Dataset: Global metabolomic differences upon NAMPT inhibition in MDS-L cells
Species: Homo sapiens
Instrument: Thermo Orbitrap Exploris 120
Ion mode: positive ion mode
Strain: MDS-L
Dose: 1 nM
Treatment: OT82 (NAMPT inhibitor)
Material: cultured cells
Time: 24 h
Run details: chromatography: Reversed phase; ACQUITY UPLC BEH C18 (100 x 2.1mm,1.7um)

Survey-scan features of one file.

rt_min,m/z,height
4.01,247.468,1.7e5
4.01,709.935,1.5e5
4.01,78.500,1.5e5
4.01,300.921,1.5e5
4.01,172.991,1.3e5
4.01,119.536,9.7e4
4.01,135.970,7.3e4
4.01,138.480,4.5e5
4.01,181.996,3.5e5
4.01,302.916,1.3e5
4.01,710.079,1.0e5
4.01,104.542,7.3e4
4.01,160.006,2.8e5
4.01,145.986,1.6e5
4.01,193.504,1.4e5
4.01,115.527,1.2e5
4.01,69.994,1.2e5
4.01,149.940,1.1e5
4.01,119.957,9.3e4
4.02,119.029,4.2e5
4.02,121.966,2.3e5
4.02,155.987,2.0e5
4.02,191.001,2.0e5
4.02,122.964,1.5e5
4.02,249.957,1.3e5
4.02,137.964,9.7e4
4.02,158.993,9.6e4
4.02,128.951,9.3e4
4.02,188.000,1.8e5
4.02,249.939,1.7e5
4.02,160.972,1.4e5
4.02,170.488,1.0e5
4.02,154.979,1.0e5
4.03,141.995,2.6e5
4.03,123.964,1.7e5
4.03,177.981,1.2e5
4.03,98.500,1.1e5
4.03,214.004,8.5e4
4.03,111.023,3.8e5
4.03,98.016,3.8e5
4.03,83.038,1.8e5
4.03,246.862,1.1e5
4.03,289.889,1.1e5
4.03,133.530,6.6e4
4.04,96.961,1.9e5
4.04,359.819,1.8e5
4.04,224.465,1.5e5
4.04,132.978,1.2e5
4.04,183.982,1.8e5
4.04,101.012,1.5e5
4.04,78.499,1.2e5
4.04,82.022,1.1e5
4.04,140.981,1.1e5
4.04,303.904,9.6e4
4.04,330.916,8.6e4
4.05,288.892,1.4e5
4.05,196.997,1.0e5
4.05,174.957,7.5e4
4.05,161.494,2.1e5
4.05,108.015,1.1e5
4.05,130.979,9.7e4
4.05,131.023,9.3e4
4.05,124.039,7.5e4
4.05,165.994,6.3e4
4.06,193.930,3.2e5
4.06,271.917,2.1e5
4.06,163.984,2.1e5
4.06,69.495,1.8e5
4.06,78.999,1.5e5
4.06,69.994,1.1e5
4.06,100.112,9.2e4
4.06,124.978,8.9e4
4.06,155.975,1.7e5
4.06,101.012,1.4e5
4.06,184.989,1.1e5
4.06,166.004,1.0e5
4.06,290.913,1.0e5
4.06,92.015,7.9e4
4.06,153.998,7.8e4
4.06,92.006,7.4e4
4.06,119.029,4.7e5
4.06,285.894,2.9e5
4.06,606.921,2.1e5
4.06,77.001,2.1e5
4.06,114.961,1.7e5
4.06,326.920,1.6e5
4.06,131.035,1.5e5
4.06,132.975,1.4e5
4.06,336.803,9.2e4
4.06,301.976,6.1e4
4.07,301.474,3.8e5
4.07,286.892,1.4e5
4.07,188.458,1.3e5
4.07,145.990,9.4e4
4.07,710.078,8.1e4
4.07,142.962,4.4e5
4.07,149.988,4.2e5
4.07,142.959,3.4e5
4.07,318.887,2.3e5
4.07,127.979,1.7e5
4.07,72.937,1.7e5
4.07,270.619,1.3e5
4.07,100.932,1.2e5
4.07,779.702,8.8e4
4.08,157.974,2.9e5
4.08,98.016,2.6e5
4.08,211.941,1.7e5
4.08,456.168,1.6e5
4.08,351.437,1.5e5
4.08,247.943,1.5e5
4.08,160.970,1.2e5
4.08,272.902,8.1e4
4.08,152.973,5.9e4
4.08,157.994,4.7e4
4.08,107.518,2.8e5
4.08,69.495,1.2e5
4.08,103.009,9.5e4
4.08,358.454,8.5e4
4.08,94.547,8.5e4
4.09,133.975,1.7e5
4.09,249.593,1.4e5
4.09,289.966,1.3e5
4.09,78.501,1.3e5
4.09,371.446,9.5e4
4.09,163.491,8.3e4
4.09,104.030,7.6e4
4.09,106.087,6.0e4
4.09,143.959,1.8e5
4.09,119.536,1.4e5
4.09,193.989,1.3e5
4.09,90.510,1.3e5
4.09,83.038,1.2e5
4.09,233.470,6.8e4
4.09,104.522,6.0e4
4.10,156.966,2.6e5
4.10,67.996,1.6e5
4.10,201.991,1.5e5
4.10,197.001,1.3e5
4.10,369.460,9.9e4
4.10,110.034,8.9e4
4.10,184.990,6.5e4
4.10,173.957,5.1e4
4.10,357.952,3.2e5
4.10,371.950,1.6e5
4.10,311.453,1.3e5
4.10,214.004,1.1e5
4.10,119.517,1.1e5
4.10,146.973,1.1e5
4.10,103.956,1.0e5
4.10,278.291,9.3e4
4.10,144.957,8.7e4
4.10,140.981,8.4e4
4.10,328.434,8.2e4
4.10,269.488,7.7e4
4.10,225.987,6.1e4
4.10,163.965,5.8e4
4.10,102.092,5.7e4
4.10,119.029,4.3e5
4.10,149.988,3.9e5
4.10,200.000,3.6e5
4.10,348.947,2.3e5
4.10,91.027,2.3e5
4.10,173.978,7.7e4
4.10,90.947,6.4e4
4.10,110.005,5.4e4
4.11,321.988,2.7e5
4.11,96.011,1.3e5
4.11,357.449,1.3e5
4.11,190.004,1.1e5
4.11,155.967,9.7e4
4.11,160.984,9.0e4
4.11,327.919,7.7e4
4.11,117.538,6.7e4
4.11,299.913,3.0e5
4.11,92.504,1.1e5
4.11,89.003,9.7e4
4.11,177.982,8.7e4
4.11,76.039,8.6e4
4.11,302.916,7.7e4
4.11,158.993,7.5e4
4.11,142.956,5.3e4
4.12,117.530,3.2e5
4.12,113.029,1.9e5
4.12,113.528,1.5e5
4.12,173.985,9.9e4
4.12,301.976,7.8e4
4.12,226.954,7.3e4
4.12,123.055,7.0e4
4.12,101.096,6.3e4
4.12,157.013,6.3e4
4.12,108.962,5.7e4
4.12,119.957,9.4e4
4.12,330.916,8.3e4
4.12,137.483,5.3e4
4.12,173.960,4.8e4
4.13,129.979,2.9e5
4.13,213.946,2.3e5
4.13,203.081,2.2e5
4.13,99.516,1.8e5
4.13,197.992,1.3e5
